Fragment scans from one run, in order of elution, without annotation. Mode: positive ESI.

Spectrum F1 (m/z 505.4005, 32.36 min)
mz,intensity
497.066,100
488.387,24
487.421,30
469.888,8
464.283,9
461.400,5
448.046,7
447.160,28
446.078,12
445.214,29
443.775,5
421.130,11
420.185,8
415.397,9
405.264,9
399.073,6
392.466,5
387.231,9
356.123,7
355.038,6
353.162,5
345.076,5
269.296,6
177.189,4

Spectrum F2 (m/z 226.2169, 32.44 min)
mz,intensity
209.187,7
208.184,16
184.166,8
180.108,4
167.172,41
166.114,100
150.184,10
141.092,34
140.157,6
123.082,14
86.105,66
72.014,6

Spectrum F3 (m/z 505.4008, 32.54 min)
mz,intensity
497.580,42
496.848,100
488.289,40
487.347,79
470.185,12
469.100,15
463.339,11
461.321,18
460.248,12
448.203,9
447.269,70
446.086,29
445.140,35
438.287,8
432.370,9
429.272,9
428.227,9
423.131,20
421.244,20
413.383,9
405.204,19
389.286,12
377.282,9
371.341,19
358.154,10
339.387,9
335.088,12
253.169,17

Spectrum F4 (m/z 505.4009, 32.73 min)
mz,intensity
497.071,100
489.397,5
488.353,28
487.545,39
486.769,4
469.517,12
463.340,4
462.290,5
459.304,6
448.344,5
447.202,22
446.195,7
445.203,22
438.082,4
424.166,4
421.008,16
419.723,4
389.149,5
385.325,5
375.156,7
373.244,4
356.015,5
355.103,6
347.140,5
315.338,4
299.166,5
283.080,5

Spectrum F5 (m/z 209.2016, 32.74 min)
mz,intensity
209.204,100
206.215,3
191.045,39
189.792,2
182.836,2
182.195,43
168.004,4
167.038,23
163.161,2
149.009,40
139.112,25
100.117,12

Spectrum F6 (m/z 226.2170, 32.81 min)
mz,intensity
209.242,7
208.205,13
184.139,4
169.187,5
168.196,15
167.146,54
166.130,100
155.150,7
141.122,32
140.167,5
123.093,13
100.124,69
86.102,60

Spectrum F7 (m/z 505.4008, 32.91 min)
mz,intensity
497.397,44
496.788,100
488.303,30
487.288,29
469.421,9
464.377,11
449.141,6
448.067,12
447.168,24
446.204,15
445.197,30
443.386,6
431.355,8
423.924,7
423.179,9
421.166,10
420.250,12
417.252,9
411.452,9
410.078,5
390.198,7
387.121,9
370.939,11
365.285,11
351.085,5
341.169,7
333.091,6
253.085,6

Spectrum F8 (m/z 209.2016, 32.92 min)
mz,intensity
206.233,5
191.057,100
168.151,6
167.124,49
166.146,25
153.186,17
152.126,72
149.006,98
139.104,63
124.153,20
111.055,4

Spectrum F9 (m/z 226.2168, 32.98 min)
mz,intensity
226.215,100
209.219,6
208.144,14
184.179,4
168.165,13
166.088,59
150.168,7
141.144,24
127.124,3
123.108,8
100.069,47
86.098,43

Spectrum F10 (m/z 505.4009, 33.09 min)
mz,intensity
497.000,100
488.348,28
487.449,26
470.438,4
469.261,11
464.403,6
461.160,8
459.098,4
447.136,30
446.256,9
445.237,45
431.185,7
428.204,4
421.027,15
419.927,18
405.292,12
391.150,6
388.749,6
385.289,6
356.205,8
355.157,10
333.179,4
329.278,5
271.093,5
253.144,6

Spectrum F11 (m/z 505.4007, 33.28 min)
mz,intensity
497.085,100
488.454,18
487.407,50
464.123,6
461.238,6
459.396,6
448.155,5
447.167,34
446.200,8
445.203,42
431.320,6
429.489,5
428.727,5
424.101,4
423.125,8
421.064,18
420.079,8
417.329,6
393.195,5
388.883,5
387.011,6
370.940,5
361.087,7
355.896,5
353.082,4
349.141,4
307.020,11
249.190,4

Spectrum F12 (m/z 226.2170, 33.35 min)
mz,intensity
226.214,100
209.170,7
208.137,11
168.162,9
167.165,31
166.091,71
141.110,25
140.182,3
100.115,46

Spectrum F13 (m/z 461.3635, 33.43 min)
mz,intensity
443.232,8
403.242,10
401.081,10
321.198,23
307.120,35
303.127,79
289.106,100
155.125,52
149.104,8
141.080,71
113.124,5
99.101,38
85.120,33

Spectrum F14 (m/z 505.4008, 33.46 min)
mz,intensity
497.525,22
496.880,100
488.426,37
487.457,61
475.415,7
469.240,6
464.240,13
463.334,14
448.188,10
447.143,51
446.386,13
445.176,43
442.035,6
437.507,6
435.140,6
431.319,8
429.442,9
423.116,8
421.081,29
420.046,9
417.326,6
392.726,6
387.385,13
347.129,6
321.247,6
282.922,6
281.253,6
210.814,7

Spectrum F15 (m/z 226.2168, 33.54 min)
mz,intensity
209.195,8
208.157,15
184.236,6
169.149,5
168.123,16
167.132,45
166.092,100
150.153,15
141.071,39
123.132,12
100.097,68
86.083,55

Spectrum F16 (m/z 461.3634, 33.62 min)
mz,intensity
444.215,4
443.212,11
403.187,11
401.248,8
321.211,28
307.161,35
303.089,91
289.078,100
155.122,52
148.961,8
141.062,73
113.127,7
99.085,40
85.071,34

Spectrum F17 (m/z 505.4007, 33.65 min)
mz,intensity
499.557,7
496.900,100
488.374,28
487.438,48
463.260,5
462.453,8
460.474,7
448.029,4
447.185,32
446.115,7
445.203,36
431.224,5
423.405,7
421.108,21
419.843,6
417.260,9
403.139,5
389.131,8
365.250,6
345.124,6
177.134,4

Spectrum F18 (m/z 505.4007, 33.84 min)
mz,intensity
497.092,100
489.214,4
488.315,36
487.419,54
470.400,6
469.406,7
464.230,7
462.346,5
448.204,14
447.175,25
446.428,13
445.297,26
444.522,5
423.248,12
421.016,13
420.271,8
416.997,6
407.045,4
389.006,6
387.136,10
373.220,5
361.437,6
359.352,7
357.244,7
355.160,9
329.330,5
322.991,5
284.934,5

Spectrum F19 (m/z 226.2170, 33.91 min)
mz,intensity
226.217,100
209.164,8
208.127,13
168.165,10
167.123,33
166.084,70
165.150,3
141.147,23
126.149,3
123.155,9

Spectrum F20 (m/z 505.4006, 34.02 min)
mz,intensity
497.926,7
497.052,100
488.342,17
487.345,38
461.391,9
460.300,4
459.539,4
447.171,27
446.307,13
445.182,26
428.350,6
423.185,6
420.982,10
420.048,6
407.172,5
389.156,5
379.317,6
373.225,6
369.044,5
364.726,5
362.280,4
333.292,4
253.037,6
210.939,4

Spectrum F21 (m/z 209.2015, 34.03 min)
mz,intensity
192.225,42
191.097,100
182.234,88
167.065,41
153.201,9
152.169,59
149.006,74
138.141,7
124.154,27

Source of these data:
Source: Homo sapiens
Mass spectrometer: LTQ Velos ETD
Clinical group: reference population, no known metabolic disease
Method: LC-MS/MS lipidomics, positive mode
Material: cerebrospinal fluid
Title: Undiagnosed Disease Network Study Results, CSF lipidomics and metabolomics
Tags: metabolomics, lipidomics, rare disease, cerebrospinal fluid, undiagnosed diseases
Accession: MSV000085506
